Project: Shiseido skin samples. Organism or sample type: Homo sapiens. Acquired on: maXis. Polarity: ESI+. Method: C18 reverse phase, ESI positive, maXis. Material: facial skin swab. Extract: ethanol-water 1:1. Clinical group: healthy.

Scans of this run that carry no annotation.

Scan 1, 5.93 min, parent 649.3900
1) 647.3254 / 6815
2) 597.7578 / 8410
3) 578.9395 / 7198
4) 546.4744 / 8920
5) 518.7880 / 6497
6) 516.8328 / 5098
7) 510.2844 / 6305
8) 493.2867 / 5477
9) 472.8885 / 6946
10) 450.2788 / 5669
11) 449.2301 / 6113
12) 434.7349 / 5351
13) 390.8585 / 8218
14) 365.1409 / 7198
15) 301.9928 / 6244
16) 299.1487 / 6179
17) 267.0907 / 5987
18) 237.0853 / 5987
19) 138.0298 / 6113
20) 135.1160 / 5159
21) 133.0860 / 10000
22) 87.0446 / 6305

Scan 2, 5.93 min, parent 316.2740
1) 300.1795 / 3253
2) 298.2217 / 2730
3) 288.8503 / 723
4) 260.2242 / 723
5) 255.2298 / 5060
6) 242.8970 / 2891
7) 202.1080 / 3051
8) 191.9462 / 3212
9) 187.9688 / 723
10) 111.1149 / 6423
11) 107.0881 / 963
12) 106.0872 / 10000
13) 88.0728 / 1887

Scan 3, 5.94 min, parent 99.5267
1) 99.5301 / 3245
2) 97.0311 / 4675
3) 90.5835 / 2751
4) 90.5245 / 4385
5) 88.0213 / 10000

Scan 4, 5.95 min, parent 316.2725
1) 299.9172 / 3215
2) 297.2379 / 2313
3) 296.9280 / 3255
4) 269.9205 / 3215
5) 256.1104 / 3059
6) 255.2258 / 2550
7) 213.0437 / 2822
8) 199.9442 / 3018
9) 107.0928 / 3255
10) 106.0848 / 10000

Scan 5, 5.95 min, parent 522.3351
1) 520.2977 / 503
2) 519.2578 / 789
3) 510.2590 / 582
4) 508.1418 / 515
5) 507.9977 / 728
6) 507.4996 / 1346
7) 506.1469 / 540
8) 498.9887 / 789
9) 498.4946 / 600
10) 480.9870 / 698
11) 473.3024 / 837
12) 469.9565 / 655
13) 461.7345 / 497
14) 419.3056 / 715
15) 408.8875 / 540
16) 407.2152 / 509
17) 386.2967 / 776
18) 366.1985 / 485
19) 265.1800 / 528
20) 185.0759 / 600
21) 184.0739 / 10000
22) 106.0486 / 679

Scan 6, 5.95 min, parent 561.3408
1) 503.1116 / 7729
2) 474.2705 / 6554
3) 464.2701 / 7227
4) 460.2839 / 6303
5) 439.2576 / 6303
6) 425.2518 / 6135
7) 406.8141 / 6892
8) 388.2049 / 6219
9) 382.8032 / 7395
10) 375.2587 / 7897
11) 345.2040 / 10000
12) 307.1940 / 8821
13) 305.1970 / 8232
14) 255.1175 / 7140
15) 242.1574 / 6386
16) 227.2055 / 6470
17) 198.1292 / 8573
18) 184.0723 / 7562
19) 177.1152 / 9411
20) 173.1116 / 6638
21) 119.0959 / 9076
22) 89.0669 / 8319

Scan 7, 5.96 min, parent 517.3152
1) 515.3667 / 5526
2) 514.2343 / 4119
3) 510.4992 / 3717
4) 507.4899 / 10000
5) 500.7888 / 3817
6) 498.4942 / 4219
7) 434.7832 / 4822
8) 418.2625 / 4671
9) 411.1866 / 5925
10) 407.2615 / 4520
11) 401.0406 / 3817
12) 400.3517 / 4170
13) 357.8689 / 3768
14) 338.2215 / 4520
15) 319.9375 / 4722
16) 284.1109 / 5677
17) 241.1423 / 3666
18) 231.0266 / 3566
19) 189.0437 / 3868
20) 183.1163 / 4620
21) 136.1232 / 4270
22) 133.0854 / 4520

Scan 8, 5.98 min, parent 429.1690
1) 413.1852 / 804
2) 412.1876 / 2603
3) 411.1709 / 10000
4) 393.1625 / 3062
5) 369.1367 / 458
6) 362.0179 / 458
7) 332.2248 / 754
8) 331.2178 / 3245
9) 324.3119 / 519
10) 313.2060 / 815
11) 305.1985 / 854
12) 287.1988 / 1866
13) 279.1893 / 687
14) 278.1698 / 458
15) 262.9125 / 631
16) 262.1740 / 464
17) 261.1695 / 1458
18) 259.1581 / 553
19) 243.1605 / 1340
20) 241.1475 / 682
21) 226.1561 / 983
22) 109.1042 / 670

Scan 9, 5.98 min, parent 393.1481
1) 390.7057 / 1720
2) 378.2086 / 1827
3) 377.1960 / 2236
4) 376.8748 / 1720
5) 371.1573 / 2000
6) 332.0434 / 2603
7) 331.2153 / 6128
8) 319.0411 / 1914
9) 313.1973 / 2925
10) 305.1996 / 4580
11) 297.2355 / 10000
12) 287.1949 / 5591
13) 270.1925 / 1892
14) 259.1592 / 2925
15) 249.1023 / 2064
16) 247.1620 / 2773
17) 245.1562 / 2064
18) 243.1597 / 2861
19) 225.1505 / 1764
20) 223.1358 / 2754
21) 181.0402 / 1936
22) 175.0215 / 2344

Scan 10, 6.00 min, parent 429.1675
1) 426.3763 / 714
2) 412.1728 / 1554
3) 411.2439 / 671
4) 411.1696 / 10000
5) 393.1615 / 3354
6) 349.2233 / 556
7) 331.2155 / 1711
8) 323.3159 / 1796
9) 314.2010 / 804
10) 313.2030 / 587
11) 305.1990 / 876
12) 304.1638 / 544
13) 287.1827 / 683
14) 279.1835 / 593
15) 261.1745 / 1650
16) 259.1544 / 980
17) 245.1670 / 647
18) 243.1609 / 1796
19) 241.1531 / 538
20) 225.1512 / 623
21) 223.1336 / 580
22) 172.1219 / 629

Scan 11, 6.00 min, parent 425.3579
1) 411.1736 / 335
2) 323.3135 / 1914
3) 322.3093 / 10000

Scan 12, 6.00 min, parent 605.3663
1) 603.4167 / 7428
2) 603.3729 / 10000
3) 578.7331 / 7500
4) 551.3124 / 4931
5) 520.1517 / 5972
6) 510.7745 / 5625
7) 481.1359 / 5415
8) 445.2971 / 5694
9) 433.2520 / 5069
10) 399.1725 / 9306
11) 394.2198 / 7637
12) 388.1600 / 6250
13) 387.6977 / 5278
14) 305.1844 / 5762
15) 301.9013 / 7012
16) 277.0893 / 5069
17) 273.2214 / 6665
18) 245.1007 / 5000
19) 229.2050 / 5694
20) 225.1686 / 7500
21) 177.1154 / 7153
22) 145.0967 / 5903

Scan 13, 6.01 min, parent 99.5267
1) 97.2285 / 833
2) 90.5236 / 10000
3) 88.0232 / 6826
4) 79.0166 / 3054

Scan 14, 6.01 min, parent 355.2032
1) 353.3042 / 319
2) 337.2119 / 522
3) 332.8484 / 363
4) 326.9203 / 511
5) 309.1517 / 412
6) 296.3271 / 560
7) 276.2674 / 335
8) 275.2569 / 1198
9) 267.1891 / 357
10) 253.1601 / 308
11) 247.0849 / 423
12) 243.2120 / 341
13) 213.2226 / 626
14) 205.0367 / 302
15) 189.0376 / 494
16) 187.0270 / 1802
17) 177.1064 / 368
18) 108.0723 / 1478
19) 107.0699 / 10000
20) 99.1230 / 637
21) 89.0577 / 797

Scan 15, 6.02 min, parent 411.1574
1) 409.2809 / 1948
2) 405.2449 / 1769
3) 394.1512 / 1349
4) 393.1617 / 10000
5) 391.9371 / 1454
6) 349.2305 / 5396
7) 331.2166 / 9111
8) 314.1965 / 2622
9) 313.2028 / 3373
10) 310.3083 / 1619
11) 306.2030 / 1588
12) 298.1942 / 1409
13) 287.1878 / 5396
14) 279.1823 / 1619
15) 279.1530 / 1588
16) 261.1797 / 2113
17) 259.1587 / 3312
18) 243.1644 / 3611
19) 241.1471 / 3821
20) 225.1505 / 1574
21) 223.1342 / 2563
22) 195.1458 / 1604

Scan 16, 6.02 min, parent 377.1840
1) 375.2051 / 1103
2) 375.1724 / 346
3) 364.0414 / 587
4) 354.1799 / 686
5) 344.8734 / 381
6) 339.1773 / 328
7) 338.8973 / 469
8) 321.8337 / 499
9) 313.1970 / 452
10) 298.2404 / 728
11) 297.2402 / 10000
12) 295.1506 / 475
13) 283.9571 / 334
14) 279.1591 / 305
15) 265.2553 / 499
16) 259.1489 / 487
17) 237.1128 / 522

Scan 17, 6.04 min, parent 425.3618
1) 412.4933 / 959
2) 402.9704 / 994
3) 402.2082 / 867
4) 399.3599 / 833
5) 370.8856 / 971
6) 369.8714 / 1456
7) 332.8479 / 1133
8) 323.1701 / 1318
9) 322.3103 / 10000
10) 321.2938 / 1086
11) 319.0454 / 844
12) 313.1304 / 890
13) 309.9069 / 1538
14) 307.1753 / 844
15) 273.0654 / 1214
16) 221.1339 / 833
17) 213.0087 / 879
18) 209.1229 / 1064
19) 193.0511 / 936
20) 161.1323 / 1006
21) 108.0910 / 1098
22) 105.0314 / 925

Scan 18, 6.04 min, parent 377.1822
1) 375.2517 / 794
2) 375.1998 / 1631
3) 368.8842 / 2253
4) 365.0490 / 1395
5) 360.8655 / 2810
6) 343.9135 / 2081
7) 341.1972 / 2189
8) 320.6759 / 451
9) 320.0408 / 2510
10) 304.9506 / 1073
11) 299.7699 / 408
12) 298.2474 / 1953
13) 297.2428 / 10000
14) 296.8669 / 815
15) 295.0371 / 2274
16) 294.8665 / 2168
17) 284.1458 / 2661
18) 274.9022 / 2661
19) 273.0643 / 1309
20) 212.0152 / 515
21) 174.0514 / 2253
22) 172.0766 / 1716

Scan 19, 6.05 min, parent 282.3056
1) 279.0677 / 1607
2) 263.8960 / 8662
3) 260.1212 / 7591
4) 248.9005 / 4643
5) 245.2238 / 5896
6) 232.9346 / 8486
7) 232.8576 / 6876
8) 227.8788 / 5357
9) 185.1545 / 7415
10) 166.9364 / 10000
11) 165.1613 / 6786
12) 139.8865 / 1607

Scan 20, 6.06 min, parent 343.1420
1) 301.2285 / 310
2) 301.1714 / 406
3) 164.0771 / 1300
4) 163.0737 / 10000
5) 105.0328 / 3298

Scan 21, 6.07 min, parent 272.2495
1) 270.3113 / 10000
2) 267.8355 / 2385
3) 256.2408 / 2447
4) 255.2463 / 1704
5) 254.9366 / 2013
6) 238.9678 / 2167
7) 238.2326 / 1796
8) 219.2074 / 2601
9) 213.1861 / 1300
10) 198.0672 / 2198
11) 195.1765 / 2013
12) 181.1537 / 2631
13) 171.1313 / 1486
14) 135.0029 / 3190

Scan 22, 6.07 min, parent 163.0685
1) 145.0003 / 3322
2) 143.9970 / 9402
3) 105.0316 / 10000
4) 84.9554 / 1849

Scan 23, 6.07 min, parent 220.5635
1) 216.0223 / 2064
2) 215.0222 / 10000
3) 209.0626 / 2413
4) 203.0567 / 1395
5) 197.0120 / 6045
6) 176.0789 / 2151
7) 163.0714 / 1744
8) 150.1338 / 1715
9) 149.0125 / 756
10) 105.0316 / 4534
11) 97.0634 / 2384

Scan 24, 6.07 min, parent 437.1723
1) 421.2145 / 2923
2) 420.1920 / 2203
3) 419.1777 / 4229
4) 401.1623 / 2397
5) 375.2400 / 8594
6) 365.1375 / 2476
7) 358.3645 / 1891
8) 357.2260 / 2417
9) 341.2602 / 5825
10) 337.8286 / 2047
11) 331.2169 / 10000
12) 314.2261 / 2105
13) 288.1909 / 1851
14) 287.1900 / 6216
15) 286.9222 / 2845
16) 279.1862 / 5339
17) 270.1835 / 1832
18) 261.1729 / 8225
19) 243.1613 / 9099
20) 241.1468 / 6042
21) 207.0536 / 1832
22) 119.0441 / 1891

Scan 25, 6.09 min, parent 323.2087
1) 321.2410 / 6349
2) 305.2325 / 6890
3) 300.0792 / 9051
4) 292.1847 / 2431
5) 233.1448 / 7972
6) 224.9343 / 10000
7) 165.0778 / 2431
8) 101.9336 / 2431

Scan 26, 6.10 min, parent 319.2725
1) 317.2042 / 1490
2) 310.8877 / 934
3) 309.9078 / 783
4) 301.2893 / 328
5) 299.8941 / 897
6) 278.9837 / 922
7) 257.2534 / 1262
8) 232.9299 / 1351
9) 225.0834 / 1010
10) 213.2192 / 606
11) 209.1774 / 619
12) 207.1027 / 1010
13) 175.9328 / 1541
14) 165.0901 / 833
15) 151.1467 / 770
16) 151.0973 / 10000
17) 133.1137 / 1199
18) 99.1169 / 2450
19) 89.0650 / 2084

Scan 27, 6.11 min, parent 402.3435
1) 320.2891 / 584
2) 319.2853 / 323
3) 284.2661 / 1786
4) 283.2622 / 10000

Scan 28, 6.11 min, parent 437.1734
1) 421.2509 / 1137
2) 421.2137 / 3004
3) 419.1801 / 9405
4) 376.2473 / 3289
5) 375.2401 / 10000
6) 357.2332 / 2325
7) 349.2265 / 1843
8) 341.2655 / 4581
9) 332.2187 / 1128
10) 331.2145 / 4150
11) 323.2074 / 1567
12) 313.2016 / 1438
13) 305.2023 / 1395
14) 287.1855 / 3134
15) 279.1844 / 2265
16) 269.1778 / 2783
17) 261.1769 / 1567
18) 259.1617 / 1774
19) 243.1633 / 4357
20) 241.1469 / 1085
21) 239.1294 / 1154
22) 225.1510 / 2522

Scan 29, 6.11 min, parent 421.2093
1) 419.1762 / 814
2) 410.1684 / 320
3) 342.2683 / 1565
4) 341.2664 / 10000

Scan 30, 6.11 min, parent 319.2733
1) 317.2024 / 5229
2) 317.0632 / 1455
3) 261.0937 / 2722
4) 260.1497 / 2588
5) 257.2722 / 2156
6) 229.1411 / 1240
7) 151.0970 / 10000
8) 134.0855 / 2426
9) 133.0851 / 7305
10) 105.0305 / 2534
11) 99.1134 / 2291
12) 89.0584 / 5039
